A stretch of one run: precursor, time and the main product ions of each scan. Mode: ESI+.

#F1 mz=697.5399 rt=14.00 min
697.5382 100%, 695.5415 27%, 661.5365 5%, 632.4731 15%, 631.4705 34%, 609.4891 6%, 535.4891 5%, 303.1933 5%, 205.0414 6%, 184.0727 11%

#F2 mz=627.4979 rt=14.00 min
627.4972 100%, 625.5512 3%, 625.4868 7%, 625.3874 6%, 590.4584 4%, 589.4587 9%, 517.4224 4%, 325.2131 4%, 324.2025 8%, 267.1379 4%

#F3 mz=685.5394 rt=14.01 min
685.5400 100%, 683.5345 10%, 682.6832 2%, 682.5444 14%, 681.5621 3%, 631.4530 2%, 487.4438 2%, 379.2920 2%, 305.1649 2%, 101.0748 2%

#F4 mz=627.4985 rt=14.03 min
627.4986 100%, 625.4702 8%, 625.4244 8%, 625.3867 10%, 624.5257 4%, 589.4600 3%, 499.4102 3%, 417.3615 5%, 345.2348 3%, 267.1192 4%

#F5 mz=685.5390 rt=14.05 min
685.5400 100%, 683.5212 12%, 682.5652 8%, 682.4976 3%, 682.4517 2%, 631.4588 3%, 554.5147 3%, 487.4121 2%, 425.3992 2%, 142.9427 2%

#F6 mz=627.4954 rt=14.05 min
627.4937 100%, 625.4811 16%, 625.4293 5%, 625.3893 6%, 568.4786 4%, 417.3751 4%, 387.2990 4%, 345.2425 6%, 319.2263 4%, 159.0392 4%

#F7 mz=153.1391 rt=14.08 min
153.1380 100%, 137.0084 6%

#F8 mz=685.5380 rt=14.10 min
685.5413 100%, 683.6298 4%, 683.5026 16%, 682.5472 20%, 681.5480 5%, 590.4550 4%, 377.2160 6%, 370.2329 4%, 301.2237 5%, 207.1046 5%

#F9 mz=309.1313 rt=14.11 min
309.1339 100%, 307.2257 8%, 307.1086 7%, 265.9472 21%, 195.1747 11%, 192.1812 6%, 186.1220 16%, 140.0680 9%, 137.1346 16%, 81.0697 7%

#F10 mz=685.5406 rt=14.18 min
685.5448 100%, 683.5292 21%, 682.5522 39%, 681.5302 8%, 667.8235 7%, 667.7761 6%, 667.4656 18%, 649.4896 6%, 614.4891 14%, 101.0693 8%

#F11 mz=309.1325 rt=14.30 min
309.1322 100%, 307.2226 10%, 307.1864 10%, 307.1548 13%, 268.1832 8%, 226.9509 12%, 225.1514 6%, 177.1257 7%, 137.0553 8%, 90.9780 18%

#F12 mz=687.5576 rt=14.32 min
687.5570 100%, 685.5410 31%, 685.4593 5%, 684.5667 7%, 684.5186 6%, 683.5399 3%, 668.1314 9%, 667.7946 12%, 667.4608 13%, 591.4960 2%

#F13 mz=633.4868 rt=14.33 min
633.4861 100%, 631.5356 60%, 631.4789 14%, 631.4405 8%, 630.5120 31%, 629.5094 9%, 615.5424 5%, 324.2041 8%, 161.1331 6%, 137.1371 6%

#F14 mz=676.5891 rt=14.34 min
676.5912 44%, 674.5477 32%, 673.5399 100%, 673.4758 7%, 673.4517 7%, 631.5281 9%, 615.5213 9%, 613.5184 7%, 431.3851 6%, 307.2658 12%

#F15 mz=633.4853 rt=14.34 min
633.4861 100%, 631.5297 62%, 630.5197 42%, 629.5074 7%, 615.5381 12%, 615.4979 7%, 585.4977 9%, 518.4350 7%, 265.2182 7%, 264.2662 8%

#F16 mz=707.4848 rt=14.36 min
705.5513 24%, 705.4813 8%, 704.5876 11%, 704.5226 7%, 703.5261 6%, 641.5010 9%, 640.5007 56%, 639.4983 100%, 425.3628 6%, 184.0726 23%

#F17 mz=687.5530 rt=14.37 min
687.5571 100%, 685.8146 4%, 685.5344 15%, 684.6177 2%, 684.5485 4%, 668.1330 4%, 668.0650 2%, 398.7917 2%, 291.1642 2%, 101.0714 2%

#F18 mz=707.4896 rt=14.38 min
705.5538 25%, 704.5876 9%, 642.5590 7%, 641.5060 16%, 640.5007 48%, 639.4980 100%, 639.3822 5%, 249.1408 6%, 184.0717 26%, 90.9786 8%

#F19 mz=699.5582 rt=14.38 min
699.5583 100%, 697.5461 22%, 697.4644 30%, 696.5029 8%, 639.5029 13%, 634.4929 6%, 633.4782 9%, 347.2546 25%, 184.0733 18%, 80.9488 23%

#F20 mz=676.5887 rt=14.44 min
676.5872 28%, 674.5452 40%, 673.5398 100%, 632.5438 8%, 631.5453 12%, 615.5319 15%, 613.5216 8%, 307.2650 8%, 194.1309 10%, 161.1333 8%

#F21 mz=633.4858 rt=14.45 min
633.4842 100%, 631.5289 52%, 631.4708 21%, 631.4070 5%, 631.3739 6%, 630.5184 19%, 629.5165 7%, 326.2201 8%, 324.2106 8%, 101.0782 10%

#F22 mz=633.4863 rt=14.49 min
633.4856 100%, 631.5267 32%, 631.4688 6%, 631.4103 4%, 630.5209 17%, 630.4763 3%, 326.2244 3%, 324.2026 3%, 241.1181 3%, 101.0740 3%

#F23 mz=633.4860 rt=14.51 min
633.4834 100%, 631.5253 22%, 631.4744 7%, 630.5710 5%, 630.5207 10%, 615.5403 4%, 567.4758 3%, 325.1992 3%, 324.2056 8%, 267.1302 3%

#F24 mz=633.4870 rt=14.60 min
633.4830 100%, 631.5325 37%, 631.4605 8%, 630.5148 14%, 430.9133 7%, 326.2212 11%, 324.2027 9%, 267.1369 6%, 241.1830 8%, 226.9503 13%

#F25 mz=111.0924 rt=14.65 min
111.0928 100%, 109.0234 7%, 106.0159 5%, 98.0091 7%, 97.0121 12%, 93.0055 5%, 88.0082 5%, 84.9957 4%, 84.0008 6%, 79.9994 6%

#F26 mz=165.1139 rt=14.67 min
165.1119 100%, 148.0872 14%, 147.0949 4%, 124.0855 13%, 123.0777 6%, 119.9667 6%, 108.0656 7%, 107.0602 13%, 95.9528 5%, 83.0634 7%

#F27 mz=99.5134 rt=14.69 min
98.0072 15%, 97.1343 3%, 97.0905 8%, 97.0105 100%, 92.9568 9%, 91.0013 8%, 88.0050 64%, 83.9976 7%, 79.0006 8%, 74.9384 5%

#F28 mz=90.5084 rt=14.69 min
89.0054 15%, 88.0053 100%, 86.9779 10%, 85.0093 7%, 83.0891 12%, 78.9974 30%

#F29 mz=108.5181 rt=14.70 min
100.0139 9%, 98.0149 100%, 97.0111 30%, 96.0122 9%, 95.0128 13%, 88.0079 17%, 87.0054 58%, 86.9894 11%, 83.0483 12%, 82.9997 10%

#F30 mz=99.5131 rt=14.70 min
98.0083 70%, 97.0107 100%, 96.0130 4%, 92.9485 3%, 89.9489 4%, 89.0029 28%, 88.0054 55%, 87.0039 16%, 80.0004 4%, 79.0007 11%

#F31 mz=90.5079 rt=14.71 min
89.0042 19%, 88.0052 100%, 87.0051 58%, 84.9960 3%, 82.9998 6%, 80.0024 6%, 79.0202 5%, 79.0010 19%, 78.0009 12%

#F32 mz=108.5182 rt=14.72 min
99.9505 6%, 99.0138 4%, 98.0143 21%, 96.0105 35%, 95.0316 3%, 89.0078 3%, 88.0062 3%, 87.0051 100%, 86.0051 5%, 77.9988 10%

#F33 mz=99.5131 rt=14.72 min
98.0084 17%, 97.0100 100%, 96.0098 10%, 92.9477 8%, 90.9522 5%, 90.0074 5%, 88.0061 40%, 87.0051 20%, 79.0000 8%, 77.9996 11%

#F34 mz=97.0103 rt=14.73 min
97.0106 19%, 94.0108 17%, 90.9479 14%, 89.0020 28%, 87.0069 100%, 86.0091 16%, 77.0027 20%

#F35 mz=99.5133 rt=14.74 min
98.0087 35%, 97.0103 100%, 96.0098 65%, 88.0058 40%, 87.0052 80%, 83.9993 4%, 82.9974 8%, 79.0005 18%, 78.0007 21%, 74.9363 5%

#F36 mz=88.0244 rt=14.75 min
86.0074 100%, 85.0085 18%, 82.9988 35%, 81.9370 12%, 78.0001 87%, 77.0010 49%

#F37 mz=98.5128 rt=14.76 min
97.0106 24%, 96.0102 55%, 90.9485 13%, 90.0078 5%, 88.0066 13%, 87.0051 100%, 86.0073 12%, 82.9980 6%, 78.0001 16%, 74.9999 3%

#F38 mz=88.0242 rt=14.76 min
86.0077 100%, 85.9401 6%, 85.0081 7%, 82.9975 16%, 78.0005 76%, 77.0018 6%

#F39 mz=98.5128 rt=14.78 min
97.0106 32%, 96.0095 95%, 91.1070 5%, 90.9491 8%, 88.0225 8%, 88.0063 25%, 87.0050 100%, 86.0072 25%, 79.0034 6%, 78.0004 10%

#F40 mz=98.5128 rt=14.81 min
97.0061 6%, 96.0103 52%, 95.0144 7%, 90.9521 7%, 89.0037 2%, 88.0016 3%, 87.0054 100%, 86.0112 4%, 82.9971 3%, 77.9995 20%

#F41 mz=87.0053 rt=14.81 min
87.0047 100%, 84.0161 80%, 77.0031 35%

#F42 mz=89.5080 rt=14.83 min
87.0053 100%, 86.0077 10%, 78.0003 10%

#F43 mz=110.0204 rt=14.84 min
108.0191 4%, 105.0161 6%, 99.9486 6%, 99.0139 34%, 98.0145 5%, 97.0106 4%, 96.0101 52%, 87.0053 100%, 86.0084 6%, 78.0001 17%

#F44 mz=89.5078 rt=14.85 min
87.0053 100%, 86.0078 9%, 77.9999 9%

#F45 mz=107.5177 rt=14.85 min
105.0319 10%, 104.0198 8%, 103.9942 10%, 97.9426 8%, 95.0125 21%, 93.0212 87%, 87.0052 39%, 86.0067 100%, 84.0156 11%, 77.0020 11%

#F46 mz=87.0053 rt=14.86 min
87.0088 38%, 84.0154 100%, 77.9994 17%, 77.0015 59%

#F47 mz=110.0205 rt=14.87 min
99.9486 4%, 99.0139 29%, 98.0157 5%, 97.0104 3%, 96.0101 51%, 95.0121 4%, 87.0052 100%, 86.0078 6%, 82.9973 4%, 78.0002 17%

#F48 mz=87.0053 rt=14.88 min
87.0060 100%, 84.0191 53%, 82.9971 31%, 82.9816 48%, 77.9996 21%, 77.0032 93%, 75.0108 34%

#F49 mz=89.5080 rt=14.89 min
87.0054 100%, 86.0070 9%, 78.0003 11%

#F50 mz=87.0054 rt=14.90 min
87.0070 15%, 85.0088 23%, 84.0158 70%, 82.9801 26%, 82.0003 23%, 80.0119 24%, 77.9975 27%, 77.1129 21%, 77.0021 100%

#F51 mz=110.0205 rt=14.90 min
110.0209 5%, 99.9489 6%, 99.0141 36%, 97.0105 4%, 96.0104 46%, 95.0136 4%, 87.0054 100%, 86.0079 7%, 82.9977 4%, 78.0002 13%

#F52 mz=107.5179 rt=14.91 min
105.0303 10%, 105.0155 11%, 97.9505 18%, 95.0127 55%, 93.0209 59%, 87.0060 37%, 86.0073 100%, 84.0148 17%, 77.9989 16%, 77.0028 10%

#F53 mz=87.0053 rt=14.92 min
87.0045 30%, 84.0153 81%, 77.0010 100%, 74.9734 23%

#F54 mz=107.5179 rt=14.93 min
97.9552 19%, 95.0140 100%, 93.0207 79%, 88.9532 17%, 88.9323 14%, 87.0095 15%, 86.0073 68%, 79.0243 16%, 77.0043 17%, 75.0028 22%

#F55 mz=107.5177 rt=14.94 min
104.0162 8%, 98.9526 6%, 95.0146 20%, 93.0214 34%, 87.0046 10%, 86.0089 100%, 84.0149 22%, 77.0212 4%, 77.0027 11%, 75.0109 10%

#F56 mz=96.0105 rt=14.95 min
96.0102 29%, 90.9482 6%, 87.0056 100%, 86.0077 13%, 77.9999 15%, 77.0020 3%

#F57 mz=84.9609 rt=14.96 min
84.9610 100%, 81.4785 55%, 76.7103 41%

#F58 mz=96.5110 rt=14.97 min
91.9525 2%, 90.9490 16%, 88.0086 3%, 87.0054 100%, 86.0079 17%, 81.9385 4%, 78.0013 12%, 77.0012 3%

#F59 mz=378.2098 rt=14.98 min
356.1961 31%, 355.1887 100%, 339.1869 11%, 338.1775 9%, 337.1847 58%, 336.1783 11%, 335.1693 54%, 320.8403 10%, 275.7969 9%, 208.8590 9%

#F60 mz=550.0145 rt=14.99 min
540.5023 8%, 539.5012 14%, 539.0051 26%, 538.5016 95%, 529.4976 10%, 527.4915 29%, 526.9918 100%, 133.9709 10%, 115.9593 7%, 74.9359 7%

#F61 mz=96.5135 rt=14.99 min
95.0133 5%, 93.0237 3%, 90.9493 14%, 88.0060 4%, 87.0983 3%, 87.0056 100%, 86.0075 17%, 84.0169 4%, 82.9977 4%, 78.0006 15%

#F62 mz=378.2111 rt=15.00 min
356.1929 17%, 355.1922 100%, 353.1988 8%, 338.1842 7%, 337.8171 8%, 337.1859 22%, 335.1668 56%, 325.8510 8%, 180.8895 6%, 141.0011 8%

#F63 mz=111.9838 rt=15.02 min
109.9442 5%, 100.9444 6%, 99.9489 21%, 99.0142 5%, 97.0115 12%, 96.0105 35%, 90.9486 16%, 88.0062 10%, 87.0057 100%, 78.0006 13%

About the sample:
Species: Mus musculus
MS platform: maXis
Preparation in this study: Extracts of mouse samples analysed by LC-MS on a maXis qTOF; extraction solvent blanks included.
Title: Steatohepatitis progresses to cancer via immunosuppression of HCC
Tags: HCC, NAFLD, NASH
